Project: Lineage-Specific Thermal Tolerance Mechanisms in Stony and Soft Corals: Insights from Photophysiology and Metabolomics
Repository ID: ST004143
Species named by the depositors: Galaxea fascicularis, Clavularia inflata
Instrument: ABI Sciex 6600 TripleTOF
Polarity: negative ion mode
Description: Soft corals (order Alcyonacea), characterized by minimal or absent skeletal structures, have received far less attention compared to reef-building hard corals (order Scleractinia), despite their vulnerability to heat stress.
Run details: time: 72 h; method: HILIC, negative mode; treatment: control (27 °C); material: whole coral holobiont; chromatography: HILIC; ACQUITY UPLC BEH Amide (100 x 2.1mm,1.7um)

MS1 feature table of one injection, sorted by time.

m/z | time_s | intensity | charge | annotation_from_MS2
411.986 | 359 | 6.7e4 | 1 |
680.952 | 360 | 2.5e5 | - |
897.940 | 360 | 5.4e4 | 1 |
615.984 | 360 | 5.3e4 | - |
606.964 | 360 | 4.7e4 | - |
492.986 | 360 | 4.9e5 | 1 |
860.986 | 360 | 1.3e5 | 1 |
1032.922 | 360 | 1.1e5 | 1 |
774.933 | 360 | 5.5e4 | 1 |
586.969 | 360 | 4.7e4 | - |
1020.938 | 360 | 4.0e4 | - |
669.470 | 360 | 3.3e4 | - |
141.017 | 361 | 3.0e6 | 1 |
305.022 | 361 | 2.1e6 | 1 |
387.023 | 361 | 1.9e6 | 1 |
551.027 | 361 | 1.4e6 | 1 |
469.025 | 361 | 1.4e6 | 1 |
633.030 | 361 | 1.1e6 | 1 |
223.019 | 361 | 1.1e6 | 1 |
715.033 | 361 | 8.0e5 | 1 |
574.988 | 361 | 7.1e5 | 1 |
656.991 | 361 | 6.3e5 | 1 |
410.984 | 361 | 6.3e5 | - |
738.994 | 361 | 6.2e5 | 1 |
820.995 | 361 | 5.2e5 | 1 |
902.998 | 361 | 3.9e5 | 1 |
797.033 | 361 | 3.8e5 | 1 |
844.957 | 361 | 2.8e5 | 1 |
263.010 | 361 | 2.7e5 | 1 |
926.958 | 361 | 2.5e5 | 1 |
985.001 | 361 | 2.4e5 | 1 |
1008.961 | 361 | 2.2e5 | 1 |
879.036 | 361 | 2.2e5 | 1 |
778.985 | 361 | 2.1e5 | 1 |
1090.964 | 361 | 1.5e5 | 1 |
1067.002 | 361 | 1.5e5 | 1 |
950.920 | 361 | 1.3e5 | 1 |
961.038 | 361 | 1.2e5 | 1 |
591.018 | 361 | 1.2e5 | 1 |
803.954 | 361 | 1.2e5 | 1 |
709.971 | 361 | 1.1e5 | 1 |
721.952 | 361 | 1.0e5 | - |
884.948 | 361 | 1.0e5 | 1 |
750.974 | 361 | 9.4e4 | 1 |
1172.965 | 361 | 9.2e4 | 1 |
1114.922 | 361 | 9.0e4 | 1 |
627.968 | 361 | 8.8e4 | 1 |
966.949 | 361 | 8.7e4 | 1 |
1043.040 | 361 | 8.3e4 | - |
1149.003 | 361 | 7.6e4 | 1 |
856.936 | 361 | 6.9e4 | 1 |
791.975 | 361 | 6.8e4 | 1 |
832.974 | 361 | 6.3e4 | 1 |
815.935 | 361 | 6.0e4 | 1 |
688.965 | 361 | 5.7e4 | - |
1048.952 | 361 | 5.5e4 | 1 |
1196.926 | 361 | 5.5e4 | 1 |
938.939 | 361 | 5.4e4 | - |
991.920 | 361 | 4.9e4 | 1 |
873.977 | 361 | 4.8e4 | 1 |
729.968 | 361 | 4.3e4 | - |
942.989 | 361 | 4.2e4 | 1 |
979.941 | 361 | 4.1e4 | 1 |
1125.044 | 361 | 3.8e4 | - |
710.474 | 361 | 3.7e4 | 2 |
914.978 | 361 | 3.6e4 | - |
751.476 | 361 | 3.5e4 | - |
1073.921 | 361 | 3.4e4 | - |
345.013 | 361 | 5.8e5 | 1 |
427.015 | 361 | 3.7e5 | 1 |
509.017 | 361 | 3.3e5 | 1 |
762.954 | 361 | 3.0e5 | 1 |
614.980 | 361 | 2.6e5 | - |
696.983 | 361 | 2.5e5 | 1 |
668.970 | 361 | 1.1e5 | - |
647.965 | 361 | 6.3e4 | - |
681.952 | 361 | 4.9e4 | - |
909.917 | 361 | 4.7e4 | - |
741.950 | 361 | 4.3e4 | - |
700.947 | 361 | 3.8e4 | - |
181.008 | 362 | 9.8e4 | 1 |
639.950 | 362 | 6.3e4 | 1 |
532.978 | 363 | 2.0e5 | 1 |
246.980 | 363 | 2.5e5 | - |
368.974 | 363 | 1.3e5 | - |
556.939 | 363 | 4.6e4 | - |
622.910 | 363 | 4.1e4 | - |
434.944 | 364 | 8.7e4 | 1 |
286.972 | 364 | 8.4e4 | 1 |
474.936 | 364 | 3.8e4 | - |
352.943 | 364 | 6.9e4 | 1 |
204.969 | 364 | 6.0e4 | 1 |
392.934 | 364 | 4.2e4 | 1 |
270.941 | 365 | 5.8e4 | 1 |
310.932 | 365 | 3.9e4 | 1 |
376.903 | 365 | 3.3e4 | 1 |
188.938 | 366 | 5.3e4 | 1 |
294.902 | 366 | 3.5e4 | 1 |
228.930 | 366 | 3.5e4 | - |
145.061 | 374 | 8.1e4 | 1 | C5H9N2O3-
313.111 | 374 | 5.9e4 | 1 |
487.175 | 374 | 4.3e4 | - |
146.045 | 381 | 4.0e4 | 1 |
179.055 | 383 | 4.0e4 | 1 | C6H11O6-
186.040 | 399 | 5.8e4 | 1 |
772.330 | 409 | 4.8e4 | 1 |
96.960 | 410 | 7.1e5 | - |
194.926 | 410 | 1.3e5 | - |
79.957 | 410 | 4.8e4 | - |
98.956 | 410 | 4.1e4 | - |
174.937 | 412 | 3.4e4 | - |
298.857 | 414 | 3.4e4 | - |
238.891 | 415 | 8.4e5 | 1 |
260.872 | 415 | 3.4e4 | - |
515.160 | 475 | 1.5e5 | 1 |
318.856 | 477 | 7.0e4 | - |
201.025 | 478 | 4.1e4 | 1 |
644.201 | 486 | 4.2e4 | 1 |
154.947 | 584 | 3.3e4 | - |
248.973 | 615 | 1.0e6 | - |
